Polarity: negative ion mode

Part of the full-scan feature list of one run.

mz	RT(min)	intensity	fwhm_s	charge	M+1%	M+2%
723.587	16.62	6.1e0	3	-	-	-
789.215	16.63	1.3e1	5	-	-	-
901.672	16.63	3.6e1	4	-	-	-
691.541	16.64	2.3e1	4	-	-	-
184.869	16.64	2.2e1	6	-	-	-
713.486	16.65	3.8e1	7	-	-	-
135.894	16.65	9.1e0	5	-	-	-
118.900	16.66	9.1e0	3	-	-	-
118.926	16.67	9.1e0	3	-	-	-
123.903	16.67	9.1e0	4	-	-	-
234.819	16.68	3.5e1	8	-	-	-
182.990	16.68	1.7e1	4	-	-	-
697.489	16.68	1.6e1	4	1	69	-
125.926	16.68	2.1e1	4	-	-	-
1001.264	16.68	1.1e1	2	-	-	-
926.222	16.70	2.1e1	4	-	-	-
293.187	16.70	2.0e1	3	-	-	-
265.149	16.70	1.3e1	5	-	-	-
178.852	16.70	6.1e0	5	-	-	-
713.172	16.71	2.9e1	7	-	-	-
218.825	16.71	2.7e1	13	-	-	-
695.517	16.71	1.5e1	5	-	-	-
479.361	16.72	1.1e1	4	-	-	-
629.205	16.72	5.1e0	4	-	-	-
925.216	16.73	3.5e1	6	-	-	-
144.925	16.74	3.8e1	20	-	-	-
184.862	16.74	2.6e1	10	-	-	-
573.423	16.74	1.5e1	4	-	-	-
139.943	16.74	8.1e0	5	-	-	-
700.471	16.74	7.1e0	5	-	-	-
681.522	16.75	2.4e1	6	-	-	-
102.931	16.75	1.6e1	4	-	-	-
407.264	16.75	1.3e1	6	-	-	-
715.479	16.75	6.1e0	6	-	-	-
833.178	16.75	5.1e0	4	-	-	-
101.930	16.76	4.5e1	10	-	-	-
423.330	16.76	2.8e1	5	-	-	-
263.172	16.76	2.6e1	7	-	-	-
198.868	16.76	1.1e1	4	-	-	-
1002.263	16.76	8.1e0	5	-	-	-
901.671	16.77	2.5e1	7	-	-	-
182.987	16.77	1.5e1	7	-	-	-
293.183	16.78	2.0e1	12	-	-	-
915.630	16.79	3.4e1	4	-	-	-
218.827	16.79	2.9e1	3	-	-	-
721.562	16.79	5.1e0	3	-	-	-
565.451	16.79	5.1e0	4	-	-	-
926.233	16.79	2.2e1	6	-	-	-
425.104	16.79	1.1e1	5	-	-	-
573.436	16.80	1.6e1	3	-	-	-
114.932	16.80	1.4e1	8	-	-	-
763.581	16.82	3.7e1	4	-	-	-
135.898	16.82	2.4e1	6	-	-	-
125.929	16.82	2.3e1	8	-	-	-
202.863	16.82	1.5e1	5	-	-	-
137.895	16.83	8.1e0	8	-	-	-
518.968	16.83	6.1e0	6	-	-	-
925.234	16.84	3.3e1	7	-	-	-
102.935	16.84	1.8e1	8	-	-	-
479.350	16.84	1.7e1	4	-	-	-
693.525	16.84	1.4e1	9	-	-	-
339.199	16.84	1.0e1	10	-	-	-
585.376	16.84	8.1e0	4	-	-	-
234.823	16.85	3.8e1	7	-	-	-
572.430	16.85	2.7e1	5	-	-	-
527.399	16.85	2.3e1	4	-	-	-
176.843	16.85	9.3e0	5	-	-	-
920.678	16.85	6.1e0	5	-	-	-
201.858	16.85	3.6e1	14	-	-	-
485.283	16.85	3.3e1	10	-	-	-
713.484	16.85	2.6e1	3	-	-	-
118.929	16.85	1.3e1	5	-	-	-
132.870	16.85	1.2e1	7	-	-	-
201.860	16.86	2.8e1	8	-	-	-
184.864	16.86	2.0e1	6	-	-	-
465.342	16.88	4.2e1	12	-	-	-
407.272	16.88	2.1e1	8	-	-	-
789.216	16.89	1.4e1	6	-	-	-
698.502	16.90	1.6e1	5	-	-	-
691.535	16.90	2.7e1	12	-	-	-
669.525	16.90	2.4e1	5	-	-	-
236.813	16.90	1.5e1	6	-	-	-
234.822	16.91	3.8e1	4	-	-	-
195.813	16.91	1.1e1	4	-	-	-
150.891	16.91	9.1e0	8	-	-	-
700.493	16.91	6.1e0	5	-	-	-
467.332	16.92	3.2e1	3	-	-	-
325.185	16.92	2.6e1	28	-	-	-
220.820	16.92	1.5e1	7	-	-	-
145.926	16.92	7.1e0	7	-	-	-
683.507	16.93	4.1e1	23	-	-	-
759.609	16.93	2.9e1	5	-	-	-
202.855	16.93	1.6e1	6	-	-	-
815.591	16.93	1.2e1	4	-	-	-
695.519	16.94	1.7e1	5	-	-	-
406.269	16.95	3.8e1	22	-	-	-
263.166	16.95	3.4e1	19	-	-	-
683.495	16.95	3.3e1	4	1	50	-
505.337	16.96	1.7e1	5	-	-	-
216.858	16.96	1.3e1	4	-	-	-
